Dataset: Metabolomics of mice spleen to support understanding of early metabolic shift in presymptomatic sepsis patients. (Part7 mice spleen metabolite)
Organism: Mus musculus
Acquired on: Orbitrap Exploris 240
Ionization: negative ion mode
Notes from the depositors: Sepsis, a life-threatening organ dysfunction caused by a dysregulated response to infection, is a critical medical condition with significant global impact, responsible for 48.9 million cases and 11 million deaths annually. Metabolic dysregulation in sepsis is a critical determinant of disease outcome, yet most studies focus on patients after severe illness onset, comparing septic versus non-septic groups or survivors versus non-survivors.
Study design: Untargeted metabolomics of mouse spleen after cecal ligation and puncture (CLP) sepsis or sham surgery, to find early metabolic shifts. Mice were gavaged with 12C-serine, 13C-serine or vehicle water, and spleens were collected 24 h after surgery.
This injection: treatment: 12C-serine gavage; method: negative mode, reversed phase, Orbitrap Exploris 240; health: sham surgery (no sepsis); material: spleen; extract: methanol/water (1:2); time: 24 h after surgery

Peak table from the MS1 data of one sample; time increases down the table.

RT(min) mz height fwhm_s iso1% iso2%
1.46 248.974 7.3e4 3 - -
1.46 257.995 7.0e4 4 - -
1.46 101.024 6.1e4 3 - -
1.47 274.105 4.2e5 3 - -
1.47 283.078 2.9e5 3 11 -
1.47 260.089 2.8e5 3 - -
1.47 220.083 2.5e5 3 - -
1.47 328.036 2.5e5 3 - -
1.47 304.000 2.0e5 4 - -
1.47 373.058 1.6e5 3 - -
1.47 259.986 1.5e5 3 - -
1.47 119.035 1.5e5 3 - -
1.47 417.917 1.4e5 3 26 -
1.47 308.099 1.3e5 3 - -
1.47 266.088 1.3e5 3 - -
1.47 363.029 1.0e5 3 - -
1.47 267.994 8.8e4 3 - -
1.47 214.989 7.9e4 3 - -
1.47 323.023 7.7e4 8 - -
1.47 388.057 7.1e4 3 - -
1.49 293.971 1.7e5 4 - -
1.49 87.009 1.7e5 3 - -
1.49 239.929 6.8e4 4 - -
1.49 249.957 5.5e4 3 - -
1.50 162.839 3.6e5 3 - -
1.50 160.842 3.4e5 3 - -
1.50 344.947 1.3e5 3 - -
1.50 565.048 1.2e5 4 - -
1.50 346.944 8.8e4 3 - -
1.50 247.964 8.2e4 5 - -
1.50 308.971 7.9e4 4 - -
1.50 354.976 7.5e4 3 - -
1.50 319.000 6.3e4 5 - -
1.50 187.861 5.7e4 3 - -
1.50 277.937 5.6e4 3 - -
1.51 155.874 2.3e5 4 - -
1.51 273.910 2.2e5 3 - -
1.51 157.872 1.5e5 4 - -
1.51 219.846 1.5e5 3 - -
1.51 237.934 1.5e5 3 - -
